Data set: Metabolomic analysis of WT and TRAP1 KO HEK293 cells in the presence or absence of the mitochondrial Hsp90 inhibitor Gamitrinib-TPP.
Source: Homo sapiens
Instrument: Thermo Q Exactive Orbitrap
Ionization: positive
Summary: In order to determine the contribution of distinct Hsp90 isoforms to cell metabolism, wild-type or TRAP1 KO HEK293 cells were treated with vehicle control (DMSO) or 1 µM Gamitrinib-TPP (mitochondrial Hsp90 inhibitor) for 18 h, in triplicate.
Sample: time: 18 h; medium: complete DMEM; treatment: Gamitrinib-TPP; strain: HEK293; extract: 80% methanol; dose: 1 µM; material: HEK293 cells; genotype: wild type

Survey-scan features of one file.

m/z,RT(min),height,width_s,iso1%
148.068,11.68,1.2e6,14,-
148.070,11.68,5.7e5,15,-
332.095,11.68,4.6e5,9,9
130.045,11.68,4.6e5,13,-
288.074,11.70,5.5e6,15,9
212.095,11.70,3.0e6,19,8
435.127,11.70,1.9e6,12,16
310.113,11.70,4.6e5,9,9
353.108,11.70,3.6e5,17,-
493.123,11.70,2.8e5,17,-
131.053,11.72,2.9e6,14,-
310.056,11.72,1.5e6,13,10
81.045,11.72,8.7e5,31,-
295.113,11.72,6.7e5,17,14
170.042,11.72,6.7e5,17,-
332.038,11.72,5.7e5,13,6
270.064,11.72,3.8e5,14,10
114.091,11.76,2.6e6,248,-
192.024,11.78,1.3e6,18,7
124.087,11.78,8.3e5,263,-
162.076,11.80,3.6e6,13,7
231.097,11.80,6.3e5,13,10
144.065,11.82,3.6e5,14,-
134.045,11.90,3.0e6,15,4
285.119,11.90,5.4e5,14,12
178.009,11.90,4.1e5,12,6
309.165,11.96,6.9e5,20,14
255.058,11.96,4.4e5,11,8
234.077,11.98,6.2e5,25,8
212.053,12.00,4.4e6,11,7
228.027,12.00,4.6e5,13,7
190.071,12.00,3.0e5,14,6
285.069,12.00,2.8e5,13,11
105.042,12.02,8.5e5,29,4
104.071,12.02,7.4e5,39,-
470.144,12.02,7.3e5,14,18
147.076,12.04,8.2e6,6,6
169.058,12.04,8.9e5,6,5
81.045,12.04,7.3e5,227,-
310.113,12.06,1.1e6,16,12
244.079,12.06,4.9e5,15,-
203.053,12.09,8.6e5,14,7
271.103,12.09,3.5e5,14,10
173.021,12.26,5.3e5,14,4
220.019,12.26,4.6e5,9,6
198.037,12.30,6.7e5,10,6
276.119,12.30,6.1e5,14,11
242.077,12.30,4.5e5,14,10
245.056,12.32,1.3e6,10,7
492.126,12.38,4.7e5,12,18
223.074,12.40,1.3e7,15,7
445.060,12.40,8.7e5,17,10
134.027,12.40,3.5e5,15,-
184.073,12.42,5.0e6,16,6
216.014,12.42,6.0e5,21,6
470.144,12.44,2.9e6,12,19
83.060,12.44,1.7e6,19,-
634.114,12.44,1.1e6,11,15
434.110,12.44,9.6e5,12,12
656.096,12.44,4.2e5,13,17
212.043,12.46,6.6e7,12,5
423.078,12.46,4.6e6,12,9
132.077,12.46,3.3e6,15,5
234.025,12.46,1.8e6,20,5
213.040,12.46,7.3e5,12,-
845.150,12.46,3.5e5,11,25
195.017,12.46,3.0e5,13,-
262.050,12.48,6.7e5,16,-
337.171,12.50,6.2e6,15,13
290.020,12.50,4.9e5,15,-
212.035,12.50,3.5e5,12,-
295.150,12.55,4.8e5,17,13
309.165,12.57,2.6e6,12,13
263.124,12.57,7.1e5,11,13
262.103,12.57,3.4e5,17,12
291.155,12.57,3.1e5,12,12
428.036,12.59,1.1e6,20,12
104.071,12.59,6.2e5,15,-
205.082,12.59,4.7e5,11,9
608.088,12.61,1.9e6,13,19
385.127,12.61,8.2e5,13,16
625.115,12.61,6.4e5,14,19
630.070,12.63,3.9e5,10,20
204.087,12.71,4.8e6,9,8
186.076,12.71,1.3e6,9,8
138.055,12.71,6.9e5,9,7
144.066,12.71,2.8e5,10,-
192.032,12.80,3.0e6,14,6
416.860,12.80,8.9e5,23,5
438.842,12.80,7.8e5,28,-
433.887,12.80,5.2e5,23,5
191.066,12.80,4.8e5,13,6
146.027,12.80,4.1e5,15,6
336.894,12.80,4.1e5,32,-
148.060,12.84,2.7e7,5,6
147.076,12.84,1.6e7,4,6
130.050,12.84,1.2e7,5,5
132.077,12.84,3.5e6,5,5
171.076,12.84,6.0e5,5,-
125.071,12.84,6.0e5,425,-
126.022,12.84,5.8e5,4,-
114.066,12.84,5.2e5,5,-
84.044,12.84,4.5e5,5,-
102.055,12.84,3.5e5,6,-
234.025,12.84,3.4e5,5,-
309.129,12.84,3.3e5,5,-
310.113,13.29,1.1e7,16,12
292.102,13.29,8.7e5,14,13
332.095,13.29,5.4e5,13,12
584.088,13.53,6.4e5,14,17
405.009,13.55,3.4e5,18,10
422.036,13.55,3.1e5,29,11
508.003,13.62,2.9e6,17,11
570.999,13.62,6.5e5,17,26
529.985,13.64,3.6e5,20,10
136.062,13.70,8.9e5,38,5
247.094,13.70,3.1e5,33,12
277.103,13.81,5.3e5,14,11
176.038,13.97,3.1e5,17,7
274.014,14.01,5.5e5,20,7
203.150,14.05,8.1e5,24,8
114.066,14.08,3.8e5,5,-
613.159,14.12,3.1e6,14,25
635.141,14.14,4.8e5,14,25
305.098,14.40,1.1e6,14,11
327.080,14.40,1.1e6,14,12
277.103,14.40,4.4e5,13,12
263.087,14.56,1.3e6,14,10
189.160,14.56,4.1e5,21,10
245.077,14.56,2.8e5,14,10
249.072,14.64,5.4e5,14,9
142.939,14.73,4.2e5,18,-
183.965,14.73,3.6e5,18,-
502.002,14.86,5.8e5,17,11
114.066,14.97,3.3e5,5,-
133.097,15.26,1.7e6,32,6
116.071,15.26,4.1e5,42,5
161.128,15.46,2.9e5,28,-
142.948,15.68,6.1e5,153,-
105.042,15.96,4.0e5,394,-
250.038,16.29,4.3e5,29,-
147.113,16.42,1.6e7,24,7
130.086,16.42,4.3e6,24,6
169.095,16.44,4.7e5,26,7
191.077,16.47,4.3e5,29,8
114.091,16.66,2.0e6,102,-
158.154,16.90,1.2e6,425,-
175.119,16.96,3.3e7,32,7
176.116,16.96,4.6e5,32,-
130.097,16.96,4.0e5,30,6
197.101,16.99,4.4e5,27,6
344.059,17.44,1.7e6,17,13
189.135,17.44,2.8e5,28,9
322.077,17.46,2.3e6,17,11
366.041,17.46,2.8e5,18,-
142.948,18.10,5.0e5,95,-
102.128,18.59,3.3e5,735,-
114.091,18.96,2.0e6,95,-
227.061,18.96,2.9e5,133,-
104.992,20.75,4.4e5,4,-
165.051,20.77,4.4e5,7,4
136.062,20.77,3.0e5,5,5
124.087,20.79,5.8e5,14,-
371.316,20.98,3.9e5,17,24
84.081,21.41,4.6e6,4,-
101.096,21.45,7.5e6,13,6
100.063,21.45,6.2e6,14,4
99.079,21.45,5.8e6,5,4
81.045,21.45,4.0e6,15,-
87.080,21.45,3.4e6,14,7
90.073,21.45,2.1e6,14,-
120.066,21.45,2.0e6,5,-
72.068,21.45,1.1e6,14,-
98.047,21.45,1.0e6,15,-
134.045,21.45,8.3e5,4,-
90.055,21.45,6.2e5,5,-
107.060,21.45,5.7e5,6,-
111.117,21.45,4.7e5,15,-
83.085,21.45,4.2e5,14,-
148.060,21.45,3.9e5,17,-
73.065,21.45,3.9e5,14,-
103.075,21.45,2.9e5,15,-
91.057,21.45,2.8e5,15,-
124.087,21.47,1.9e8,15,8
123.079,21.47,1.9e7,14,6
114.073,21.47,1.7e7,14,5
84.081,21.47,1.1e7,10,5
223.063,21.47,4.5e6,14,3
82.053,21.47,3.4e6,14,4
297.082,21.47,3.4e6,14,-
129.127,21.47,3.3e6,15,9
85.040,21.47,2.9e6,14,2
114.091,21.47,2.9e6,15,6
98.096,21.47,2.3e6,6,7
71.086,21.47,2.1e6,15,10
115.112,21.47,1.3e6,14,10
73.047,21.47,1.1e6,14,-
112.112,21.47,1.1e6,15,11
130.050,21.47,9.9e5,15,5
178.071,21.47,7.8e5,5,-
115.073,21.47,7.7e5,14,-
194.129,21.47,7.7e5,14,-
298.081,21.47,6.3e5,14,-
224.063,21.47,5.6e5,14,12
164.118,21.47,5.0e5,15,-
125.071,21.47,4.9e5,15,-
220.181,21.47,4.3e5,14,-
116.107,21.47,4.2e5,14,-
203.102,21.47,4.1e5,13,-
188.092,21.47,3.2e5,13,-
137.132,21.47,3.2e5,15,-
80.049,21.47,3.1e5,14,-
281.050,21.47,2.9e5,14,-
176.118,21.47,2.9e5,14,-
97.101,21.47,2.8e5,15,-
178.134,21.47,2.8e5,15,-
205.118,21.47,2.8e5,11,-
371.315,21.50,1.7e6,17,23
158.154,21.50,1.4e6,17,10
156.077,21.50,6.5e5,14,-
299.061,21.50,6.1e5,14,-
136.087,21.50,5.7e5,15,9
299.079,21.50,4.9e5,15,-
187.108,21.50,4.1e5,11,-
322.077,21.50,3.3e5,15,-
388.342,21.50,3.3e5,15,26
391.284,21.50,2.9e5,24,-
128.118,21.52,1.7e6,8,-
112.087,21.52,1.2e6,13,-
111.092,21.52,9.1e5,10,-
139.098,21.52,3.1e5,14,-
146.092,21.52,2.9e5,14,-
98.071,21.54,1.9e7,14,4
99.055,21.54,2.0e6,15,-
97.063,21.54,8.4e5,19,15
128.082,21.54,6.0e5,15,-
161.128,21.54,4.9e5,10,-
122.071,21.54,4.0e5,18,-
155.081,21.54,3.3e5,13,-
173.128,21.54,3.1e5,10,-
154.097,21.54,2.8e5,15,-
95.060,21.54,2.8e5,15,-
85.076,21.56,3.0e6,9,5
87.092,21.56,2.8e6,11,-
130.097,21.56,8.3e5,8,-
97.076,21.56,5.8e5,15,-
114.066,21.56,5.4e5,14,-
74.096,21.56,3.8e5,9,-
101.071,21.58,2.4e6,12,4
103.087,21.58,1.9e6,11,-
140.082,21.58,1.9e6,15,-
98.096,21.58,1.8e6,9,-
124.083,21.58,1.0e6,11,-
113.071,21.58,9.2e5,14,-
74.060,21.58,9.2e5,14,-
76.039,21.58,6.9e5,8,-
75.055,21.58,6.7e5,12,-
102.091,21.58,5.1e5,15,-
104.034,21.58,3.7e5,8,-
189.087,21.58,3.0e5,6,-
115.050,21.58,2.8e5,15,-
143.107,21.58,2.8e5,14,-
176.055,21.58,2.8e5,6,-
99.079,21.60,4.9e6,9,-
145.097,21.60,2.1e6,11,-
163.098,21.60,1.4e6,19,7
124.092,21.60,1.3e6,15,8
130.086,21.60,1.2e6,13,-
161.092,21.60,1.1e6,13,-
139.074,21.60,1.1e6,15,7
131.081,21.60,1.1e6,11,-
147.076,21.60,1.1e6,13,-
86.060,21.60,9.9e5,8,-
133.061,21.60,9.2e5,15,-
143.081,21.60,9.1e5,13,-
115.087,21.60,9.0e5,9,-
127.086,21.60,8.0e5,11,-
129.102,21.60,7.6e5,11,-
159.076,21.60,7.5e5,13,-
84.044,21.60,7.3e5,15,-
128.071,21.60,6.5e5,13,-
146.081,21.60,6.1e5,15,-
115.077,21.60,6.1e5,6,-
127.112,21.60,5.6e5,14,-
113.107,21.60,5.2e5,11,-
171.113,21.60,5.2e5,13,-
141.066,21.60,5.0e5,13,-
157.097,21.60,4.7e5,14,-
142.097,21.60,4.5e5,18,-
114.055,21.60,4.3e5,15,-
173.092,21.60,4.2e5,15,-
129.066,21.60,4.2e5,15,-
145.061,21.60,3.9e5,13,-
137.095,21.60,3.8e5,15,-
169.097,21.60,3.6e5,13,-
88.039,21.60,3.5e5,6,-
129.091,21.60,3.4e5,14,-
144.065,21.60,3.4e5,13,-
158.092,21.60,3.0e5,14,-
104.071,21.62,8.8e6,8,-
102.055,21.62,5.2e6,8,4
117.066,21.62,2.9e6,8,-
120.066,21.62,2.9e6,5,-
118.050,21.62,2.5e6,5,-
89.071,21.62,2.2e6,8,-
88.076,21.62,1.3e6,8,-
103.050,21.62,1.3e6,8,-
116.070,21.62,1.2e6,15,-
125.082,21.62,1.2e6,8,-
100.039,21.62,1.1e6,10,-
87.055,21.62,9.1e5,10,-
90.055,21.62,9.0e5,8,-
101.107,21.62,9.0e5,5,-
118.086,21.62,7.6e5,9,-
132.102,21.62,7.3e5,15,-
132.065,21.62,6.8e5,15,-
119.082,21.62,6.5e5,12,-
99.092,21.62,6.3e5,12,-
100.076,21.62,5.2e5,8,-
116.082,21.62,5.2e5,14,-
132.113,21.62,4.4e5,13,-
132.077,21.62,3.4e5,14,-
152.106,21.62,3.3e5,9,-
153.089,21.62,2.9e5,8,-
83.060,21.71,3.1e6,6,-
85.076,21.71,3.1e6,4,-
126.102,21.71,1.8e6,8,-
128.118,21.71,1.7e6,8,-
85.040,21.71,1.6e6,8,-
101.071,21.71,1.5e6,5,-
112.087,21.71,1.2e6,6,-
130.097,21.71,1.0e6,8,-
102.055,21.71,8.4e5,5,-
74.060,21.71,7.9e5,6,-
151.098,21.71,6.4e5,5,-
113.071,21.71,6.4e5,5,-
153.113,21.71,5.5e5,8,-
138.103,21.71,4.9e5,19,-
138.066,21.71,4.0e5,5,-
87.055,21.71,3.7e5,5,-
165.113,21.71,3.7e5,19,-
135.079,21.73,1.1e7,5,7
84.081,21.73,1.1e7,14,-
149.082,21.73,1.0e7,5,8
101.096,21.73,7.4e6,8,-
111.079,21.73,5.6e6,5,-
176.106,21.73,5.4e6,5,9
179.093,21.73,5.3e6,5,8
94.053,21.73,4.9e6,5,5
178.109,21.73,3.4e6,5,8
166.109,21.73,3.4e6,5,6
161.082,21.73,3.2e6,5,8
112.063,21.73,2.7e6,5,-
167.093,21.73,2.3e6,5,7
125.082,21.73,2.1e6,5,-
126.066,21.73,2.0e6,5,6
100.039,21.73,1.9e6,5,-
153.090,21.73,1.8e6,5,-
107.060,21.73,1.5e6,5,-
152.106,21.73,1.4e6,5,-
72.068,21.73,1.3e6,5,-
202.109,21.73,1.2e6,5,9
125.071,21.73,1.0e6,5,-
196.119,21.73,1.0e6,5,9
110.071,21.73,9.1e5,5,-
153.077,21.73,8.3e5,6,-
124.051,21.73,7.9e5,5,-
134.071,21.73,6.4e5,5,-
140.058,21.73,5.7e5,5,-
195.135,21.73,4.7e5,5,-
113.096,21.73,4.1e5,6,-
239.114,21.73,2.9e5,5,-
124.087,21.93,1.3e6,4,9
84.081,21.93,3.3e5,4,-
124.087,22.09,3.9e5,4,10
114.073,22.35,2.7e7,7,-
124.087,22.35,1.0e7,4,-
223.063,22.35,7.7e6,8,-
297.082,22.35,5.9e6,7,-
123.079,22.35,3.5e6,7,-
149.082,22.35,2.7e6,8,-
98.096,22.35,2.3e6,7,-
